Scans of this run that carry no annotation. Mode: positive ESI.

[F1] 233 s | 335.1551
mz	relative abundance
89.0587	39
100.0401	74
101.0429	38
116.0689	32
117.0919	214
130.0632	35
131.0693	36
133.0977	39
135.1049	87
144.0428	191
145.0447	42
156.0671	49
157.0712	85
158.0645	31
177.0986	32
178.1201	36
201.0199	31
201.0658	999
202.0269	43
202.0671	218
202.1963	23
215.1283	41
221.1604	26
229.0546	37
243.0878	32
244.1181	30
245.0322	44
245.0937	583
246.0972	105
247.1028	53
275.1173	27
335.1598	169

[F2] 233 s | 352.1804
mz	relative abundance
89.0585	160
100.0368	127
144.0635	80
156.0701	115
158.0556	190
187.0498	28
201.0657	999
202.0438	61
202.0697	219
203.0746	139
207.0056	127
218.0953	92
224.0483	75
225.8149	101
245.0940	545
246.0945	92
251.1947	96
253.1397	103
268.0911	35
275.1141	99
285.2079	52
303.1213	106
305.8557	125
312.1877	146
335.1607	818
335.3566	31
336.1553	160
337.0222	113
338.6638	38

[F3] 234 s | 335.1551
mz	relative abundance
88.1095	55
100.0416	214
117.0921	45
135.1009	70
143.0398	64
144.0453	126
157.0770	116
189.1234	47
201.0639	999
202.0703	73
219.8790	47
229.0597	41
243.0395	45
245.0609	30
245.0923	328
246.0681	63
246.0964	127
249.1431	22
273.1590	46
276.1825	45
281.1408	41
288.1435	48
315.1844	51
333.2012	44

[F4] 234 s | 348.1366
mz	relative abundance
117.0925	67
157.0850	320
176.0901	49
180.1618	51
185.1128	56
186.0857	49
201.0771	999
202.0755	118
213.1501	54
259.0880	49
286.1940	56
287.1273	49
289.2729	50
346.1775	63

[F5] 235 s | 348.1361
mz	relative abundance
80.9435	229
117.0846	42
143.0659	126
145.9631	39
157.0843	797
181.1432	156
201.0741	999
202.0644	105
213.1493	214
266.1768	120
280.1266	135
284.1585	171
287.2076	96
289.1391	147
307.2094	129
307.7142	60
333.1608	48
344.9901	102

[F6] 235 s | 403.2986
mz	relative abundance
103.0735	51
113.0545	53
132.9796	49
159.0906	42
171.1463	51
184.1620	42
195.1566	57
202.0852	59
205.1234	38
213.1476	999
214.1081	49
214.1523	149
222.1476	40
231.0299	45
231.0851	38
240.2419	36
242.1345	49
243.0795	40
245.1372	46
252.1690	41
253.1552	45
268.9142	35
271.1421	49
277.1592	66
285.0493	39
290.0903	31
299.1790	22
310.1723	35
326.0796	40
331.2194	36
337.1758	41
347.1636	45
385.2311	50
387.2549	32
401.2085	62
401.2530	31

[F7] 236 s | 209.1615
mz	relative abundance
115.1120	54
117.0877	24
120.0452	82
133.1014	72
135.0915	65
149.0621	61
153.1049	91
161.1135	114
163.1252	50
164.1320	104
165.1431	58
179.1553	57
191.0720	50
191.1636	631
192.1729	81
204.9760	80
206.0808	50
209.1619	999

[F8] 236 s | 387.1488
mz	relative abundance
171.0994	75
176.1156	86
181.0735	78
188.0471	96
201.0689	186
202.0728	59
211.0649	60
211.0912	46
213.1099	70
213.1446	57
224.9189	72
227.1739	46
232.1481	78
243.1119	51
245.0735	109
249.1180	117
251.1604	65
265.0976	80
270.0700	81
293.1456	117
326.1360	75
327.1464	47
358.2466	59
369.1962	88
385.0807	70
385.1573	73
387.1522	999

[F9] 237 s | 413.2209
mz	relative abundance
95.0885	54
123.0810	27
140.0712	36
156.0796	31
201.0722	99
205.0341	49
219.1188	29
221.1155	40
238.1237	30
239.1285	40
246.0936	21
246.9481	62
268.1375	28
268.1598	25
273.0937	26
283.1188	38
285.1194	26
289.1745	23
299.1460	25
300.0949	30
300.1418	135
309.1284	25
310.0931	23
313.1758	23
314.1613	224
316.1719	33
320.1984	33
343.2216	39
347.2434	25
367.2729	27
377.1342	20
379.1992	50
396.2046	25
411.0956	36
411.2027	170
413.2270	999

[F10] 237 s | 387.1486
mz	relative abundance
139.1118	109
142.0202	80
157.0841	44
157.1182	39
157.2017	41
158.0643	80
163.0701	52
168.0702	78
172.1362	126
193.0941	106
195.1039	91
200.0582	73
201.0737	139
213.1472	237
229.0854	52
234.1591	73
237.2250	87
239.0767	31
244.0991	87
255.1328	109
256.1455	64
269.0724	72
269.1540	111
274.1259	69
283.2657	70
321.1522	64
329.1625	78
332.0743	60
333.1674	100
339.1768	83
340.0641	70
385.1741	62
387.1532	999

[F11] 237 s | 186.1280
mz	relative abundance
79.0071	166
93.0273	152
105.0669	157
107.0877	152
111.0798	172
114.8920	129
116.9698	203
117.0637	117
123.1147	243
127.0851	206
145.1055	123
145.9494	137
163.0950	140
163.1171	999
164.1094	335
167.1067	152
168.0740	152
181.1280	246
186.1313	801

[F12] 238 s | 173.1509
mz	relative abundance
115.1070	290
117.0911	189
118.0855	222
121.0662	206
173.1544	999

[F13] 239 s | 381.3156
mz	relative abundance
91.0515	25
97.0648	31
110.0721	31
113.0668	27
115.1132	319
123.0644	29
144.0595	30
164.1308	27
166.0864	28
173.1544	65
177.0911	28
186.1196	41
191.1023	37
191.1635	999
192.1418	27
192.1671	168
213.1427	122
218.0921	42
261.1942	28
282.1476	26
286.1647	22
294.1208	21
319.1357	31
345.1151	29
379.1865	29
379.2150	27

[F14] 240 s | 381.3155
mz	relative abundance
97.0982	36
102.0398	63
103.0783	52
110.0649	61
115.1121	458
117.0915	109
120.0751	50
141.1292	34
162.0691	46
172.1153	44
173.1581	96
191.1219	35
191.1625	999
192.0644	31
192.1678	170
193.0833	61
209.1294	31
211.1482	56
212.1396	33
213.1458	199
214.1414	34
217.1001	48
223.1247	34
229.1573	113
251.9121	29
263.1169	35
283.1105	31
287.0669	42
297.0583	53
299.1852	59
319.2111	30
320.2287	34
323.0551	62
326.1401	41
339.1615	56
379.2523	41

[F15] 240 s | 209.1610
mz	relative abundance
113.0265	29
115.1118	90
121.0950	24
149.0615	20
153.1013	97
173.1485	18
179.1656	18
180.1547	20
191.0609	12
191.1242	33
191.1628	480
192.0984	17
192.1506	36
193.1167	27
209.1649	999

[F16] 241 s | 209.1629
mz	relative abundance
99.0772	7
115.1138	92
117.0945	29
121.0637	12
121.0886	15
135.0932	23
149.0541	12
153.1042	79
161.0001	16
163.1239	18
173.1526	46
174.1531	13
179.0940	8
191.1630	324
192.1649	60
209.1643	999

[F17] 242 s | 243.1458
mz	relative abundance
100.8660	35
131.0483	47
167.1037	49
181.1224	49
183.1113	87
209.0979	47
213.1383	140
225.1419	183
226.1326	45
243.1484	999

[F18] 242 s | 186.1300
mz	relative abundance
97.1007	78
107.0456	45
109.0662	60
125.0952	78
127.1074	61
141.0986	71
143.9984	59
145.1029	136
146.1010	73
163.0824	53
163.1171	999
164.1201	55
167.1089	64
169.1175	67
181.1254	194
186.1326	413

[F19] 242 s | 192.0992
mz	relative abundance
101.0954	66
105.0697	139
115.1115	587
116.0685	45
116.1147	106
144.0763	23
160.0607	37
173.1578	90
174.1619	31
189.0385	15
192.1009	999

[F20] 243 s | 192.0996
mz	relative abundance
88.0412	29
101.0956	53
105.0665	41
115.0600	34
115.0794	25
115.1131	639
116.1167	118
116.9620	48
117.0927	81
149.0243	48
164.0667	21
173.1514	28
192.1009	999

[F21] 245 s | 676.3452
mz	relative abundance
103.0755	43
183.1454	22
197.0806	28
204.0689	55
204.0908	107
229.0790	20
229.1126	60
229.1571	999
230.1584	107
231.1577	20
233.1107	36
260.7103	32
263.0926	38
273.1570	40
279.1277	23
280.9851	25
290.1366	27
291.0429	32
301.1349	175
302.1388	38
303.1864	40
357.1314	28
383.2325	21
420.2174	86
421.2303	35
428.2253	22
445.0936	24
448.2064	118
449.2036	43
450.2168	28
473.2662	25
601.3038	28
615.2739	25
627.2889	20
674.3802	25

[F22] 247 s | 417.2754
mz	relative abundance
83.0594	33
175.1087	39
187.0820	33
196.1107	42
204.1171	36
211.1436	33
213.1465	464
214.0837	31
214.1045	25
215.1495	42
227.0813	55
227.1256	999
228.1318	104
229.1257	30
229.1522	37
234.1120	24
244.1481	28
248.1099	23
248.9180	42
252.1874	39
271.2073	40
290.1853	21
307.0597	35
339.1747	33
352.9447	30
363.2044	25
384.1781	33
399.2227	36
415.2041	39
415.2735	65

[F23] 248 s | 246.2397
mz	relative abundance
93.0642	42
106.0726	16
153.1240	54
154.0792	57
156.0990	27
156.9681	57
184.2162	69
199.9845	36
205.1488	39
217.1292	24
227.1027	52
229.1051	60
246.2428	999

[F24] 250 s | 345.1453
mz	relative abundance
97.0640	411
121.0684	437
144.0832	562
157.0492	302
168.0563	193
186.0945	378
209.1194	277
213.0994	294
213.1476	294
229.1294	386
235.1497	336
254.1615	672
256.1756	487
258.0525	328
273.1325	999
277.0827	353
281.0505	202
301.1522	479
326.1168	462
327.2393	202
328.2874	244
332.9756	252
343.1325	453
343.2033	336

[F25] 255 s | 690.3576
mz	relative abundance
117.0963	34
118.0767	45
135.0969	45
142.8947	40
184.1528	36
185.0720	43
211.1463	43
217.1339	34
218.1016	64
219.1324	46
229.1531	999
230.1613	125
251.1510	48
267.0808	40
267.1046	46
273.1590	37
278.1581	38
287.1568	40
315.1591	118
319.0466	43
327.1234	33
329.1539	35
365.2148	30
374.1833	31
385.1935	34
434.2324	60
434.4061	52
435.2205	80
441.2089	49
441.2530	32
462.2252	153
463.2310	83
560.0947	49
636.3578	38
672.3416	36
688.4201	55

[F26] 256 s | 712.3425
mz	relative abundance
166.0913	185
177.0827	205
179.0830	171
195.1124	142
211.1001	159
217.1332	194
229.1509	393
230.1603	171
252.1284	145
267.1087	151
270.1501	171
309.1391	205
324.1712	157
368.1238	165
376.2173	154
383.2285	404
439.2131	381
439.2626	182
455.1926	154
456.2152	287
457.2104	188
464.1852	154
465.1831	267
476.7036	151
502.2140	265
521.2817	182
523.2081	151
568.1964	151
598.2783	162
599.2640	999
601.2811	185
627.3379	179
639.3938	194
701.3907	182
709.3273	148
710.4313	168

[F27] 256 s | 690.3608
mz	relative abundance
185.1137	42
208.0948	40
208.1143	55
211.1504	51
218.1056	58
227.1072	36
229.1546	999
230.1570	258
231.1608	82
233.1401	58
253.1448	38
287.1252	36
300.1459	66
311.1568	39
315.1498	145
324.2206	68
353.2310	38
358.2020	43
434.2375	125
435.2207	45
459.2292	66
462.1843	69
462.2303	104
463.2256	81
473.2262	37
480.2898	39
493.2248	45
503.2417	45
542.0024	48
542.3515	44
559.2701	57
596.2836	70
610.3343	43
653.1799	45
672.3702	45
672.4753	64

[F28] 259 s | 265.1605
mz	relative abundance
87.0223	249
87.0409	411
88.0452	176
89.0625	176
101.0967	433
103.0394	999
145.1274	253
158.1281	214
167.1043	317
188.0476	81
203.1165	171
205.1464	274
207.1120	364
231.1053	223
237.1058	214
247.1716	236

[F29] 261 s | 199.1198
mz	relative abundance
141.0563	136
163.1530	99
168.0759	159
170.0810	109
183.1037	116
199.1217	999

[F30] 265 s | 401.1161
mz	relative abundance
97.0657	32
127.1103	31
157.0642	25
165.1251	27
172.1347	57
187.1357	41
189.0083	48
195.1233	39
197.1163	46
199.0684	25
200.0625	30
207.0112	39
223.7943	27
227.0672	68
228.0798	46
229.1508	43
238.0498	37
245.0609	26
254.9976	40
255.0650	999
256.0301	53
256.0640	215
258.0695	37
268.0407	34
269.0806	153
270.0844	29
270.1031	25
298.0785	26
332.9383	31
337.0894	46
339.2237	29
353.9712	23
357.1332	40
358.1351	62
385.2634	54
399.1713	24

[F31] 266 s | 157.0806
mz	relative abundance
95.0853	87
102.0956	49
125.0050	90
130.0663	35
157.0837	999

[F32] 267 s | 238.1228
mz	relative abundance
110.0987	70
123.0431	37
123.0761	68
151.1116	83
157.0995	74
177.0061	45
180.1026	56
190.0709	51
206.1007	74
208.0811	83
238.1249	999

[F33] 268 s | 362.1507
mz	relative abundance
163.0765	354
171.0206	298
173.0444	517
173.1318	333
227.1232	999
229.0578	368
229.1527	305
243.0878	319
247.0889	262
250.1184	390
257.1109	276
259.1131	347
268.8327	276
273.1902	517
301.1380	425
313.0989	248
314.0460	284
332.0161	255
333.2667	276
344.1103	305
360.1812	368

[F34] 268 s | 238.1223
mz	relative abundance
109.1039	95
124.0407	77
197.1108	70
221.1474	46
238.1239	999

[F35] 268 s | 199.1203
mz	relative abundance
95.0862	811
97.0286	883
130.0943	680
139.0069	695
156.0822	724
159.1647	159
167.0690	637
176.9555	449
181.1299	999
181.1590	796

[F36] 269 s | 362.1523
mz	relative abundance
143.0714	77
178.1281	90
198.0625	87
227.1387	87
236.1276	123
237.1809	84
264.7903	26
269.1682	77
293.0639	97
302.1348	74
303.1510	62
320.1510	57
327.2425	18
343.1799	95
345.2091	46
347.0991	100
362.1554	999

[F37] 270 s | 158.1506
mz	relative abundance
102.0947	999
117.9353	270
135.9335	324

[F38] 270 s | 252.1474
mz	relative abundance
101.0590	75
123.0882	169
124.0915	126
137.0643	103
153.0508	90
174.9956	26
189.0878	61
190.8650	24
194.0865	91
233.1201	49
233.1611	51
248.0017	30
248.1250	45
252.1487	999

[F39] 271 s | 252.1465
mz	relative abundance
95.0853	23
101.0611	29
115.1013	30
122.0559	37
123.0352	20
123.0920	40
125.1058	6
130.0618	51
137.0551	34
153.0926	22
186.0924	26
189.0853	15
191.1597	9
192.1151	33
207.0351	37
220.0764	28
235.1986	23
252.1499	999

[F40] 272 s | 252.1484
mz	relative abundance
109.0616	74
117.0863	62
121.1024	61
123.0949	176
130.0667	98
158.0980	73
163.0764	82
182.1091	58
191.1825	55
192.1684	60
250.1829	59
252.1468	999

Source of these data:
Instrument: maXis
Preparation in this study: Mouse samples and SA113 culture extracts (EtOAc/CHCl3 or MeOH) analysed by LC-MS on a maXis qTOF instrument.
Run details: extract: ethyl acetate/chloroform; strain: SA113; run type: medium control
Dataset: Staphylococcus aureus SA113 - Mice atopic dermatitis experiments
Tags: atopic dermatitis, Staphylococcus aureus
